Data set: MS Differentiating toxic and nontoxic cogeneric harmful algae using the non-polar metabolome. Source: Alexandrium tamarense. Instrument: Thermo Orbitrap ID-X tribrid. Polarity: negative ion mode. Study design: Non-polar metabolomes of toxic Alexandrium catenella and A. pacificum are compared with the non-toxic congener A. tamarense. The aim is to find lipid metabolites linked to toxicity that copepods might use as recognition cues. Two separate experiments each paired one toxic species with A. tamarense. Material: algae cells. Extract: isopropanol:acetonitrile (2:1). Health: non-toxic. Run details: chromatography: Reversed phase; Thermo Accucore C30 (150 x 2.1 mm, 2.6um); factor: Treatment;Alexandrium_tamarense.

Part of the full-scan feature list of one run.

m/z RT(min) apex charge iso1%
336.859 0.05 3.5e5 1 10
326.830 0.05 1.8e5 - -
482.790 0.05 7.4e4 - -
225.897 0.12 9.6e4 - -
215.869 0.13 1.8e5 - -
217.866 0.13 1.1e5 - -
207.837 0.15 1.7e5 - -
349.944 0.15 8.8e4 - -
195.811 0.15 8.6e4 - -
219.846 0.17 1.0e5 - -
168.836 0.44 1.1e5 - -
173.926 0.67 1.0e5 - -
212.911 0.67 7.1e4 - -
339.916 0.69 3.2e5 - -
341.913 0.69 3.0e5 - -
163.897 0.69 1.2e5 - -
157.863 0.70 3.1e5 - -
209.834 0.70 2.7e5 - -
259.817 0.70 1.8e5 - -
299.866 0.70 1.8e5 - -
297.869 0.70 1.7e5 - -
154.869 0.70 1.7e5 - -
219.846 0.70 1.4e5 - -
156.866 0.70 1.4e5 - -
221.843 0.70 1.2e5 - -
159.860 0.70 9.1e4 - -
273.828 0.70 7.4e4 - -
158.847 0.70 3.3e5 - -
204.792 0.70 1.1e5 - -
206.790 0.70 1.0e5 - -
166.026 0.71 2.4e5 - -
595.260 0.71 1.8e5 - -
320.888 0.71 1.7e5 - -
402.123 0.71 9.9e4 - -
159.905 0.71 8.5e4 - -
168.038 0.72 3.0e5 - -
225.906 0.72 1.2e5 - -
387.133 0.72 9.7e4 - -
264.932 0.72 8.6e4 - -
447.896 0.72 7.4e4 - -
516.084 0.72 7.2e4 - -
310.070 0.73 2.8e5 1 30
320.889 0.73 2.7e5 - -
322.886 0.73 2.5e5 - -
367.882 0.73 2.2e5 - -
161.944 0.73 2.0e5 - -
351.075 0.73 2.0e5 - -
248.865 0.73 1.9e5 - -
380.905 0.73 1.8e5 - -
271.889 0.73 1.4e5 - -
585.232 0.73 1.4e5 - -
472.831 0.73 1.3e5 - -
456.925 0.73 1.2e5 - -
436.867 0.73 1.2e5 - -
491.892 0.73 1.2e5 - -
191.922 0.73 1.2e5 - -
522.915 0.73 1.1e5 - -
470.834 0.73 9.0e4 - -
448.832 0.73 9.0e4 - -
328.917 0.73 8.9e4 - -
385.106 0.73 7.3e4 - -
326.920 0.73 7.1e4 - -
340.946 0.74 4.0e5 1 31
234.841 0.74 3.5e5 - -
713.474 0.74 3.4e5 1 47
232.844 0.74 2.8e5 1 28
165.940 0.74 2.3e5 - -
346.133 0.74 2.3e5 - -
321.038 0.74 2.3e5 - -
257.897 0.74 2.1e5 - -
265.039 0.74 1.8e5 - -
269.892 0.74 1.8e5 - -
289.949 0.74 1.8e5 1 31
232.998 0.74 1.8e5 - -
492.889 0.74 1.7e5 1 47
358.850 0.74 1.6e5 - -
939.643 0.74 1.6e5 1 58
432.142 0.74 1.5e5 - -
400.902 0.74 1.3e5 - -
214.937 0.74 1.1e5 - -
152.944 0.74 1.1e5 - -
484.857 0.74 1.0e5 - -
211.980 0.74 9.9e4 - -
161.995 0.74 9.9e4 - -
268.802 0.74 9.7e4 - -
314.794 0.74 9.5e4 - -
382.842 0.74 9.4e4 - -
324.883 0.74 9.3e4 - -
209.962 0.74 8.9e4 - -
276.028 0.74 8.3e4 - -
560.875 0.74 8.2e4 - -
380.110 0.74 7.9e4 - -
466.893 0.74 7.5e4 - -
492.829 0.74 7.5e4 - -
399.122 0.74 7.3e4 - -
297.871 0.74 7.2e4 - -
444.898 0.75 3.3e5 1 43
217.030 0.75 3.0e5 - -
206.908 0.75 2.3e5 - -
236.838 0.75 2.3e5 - -
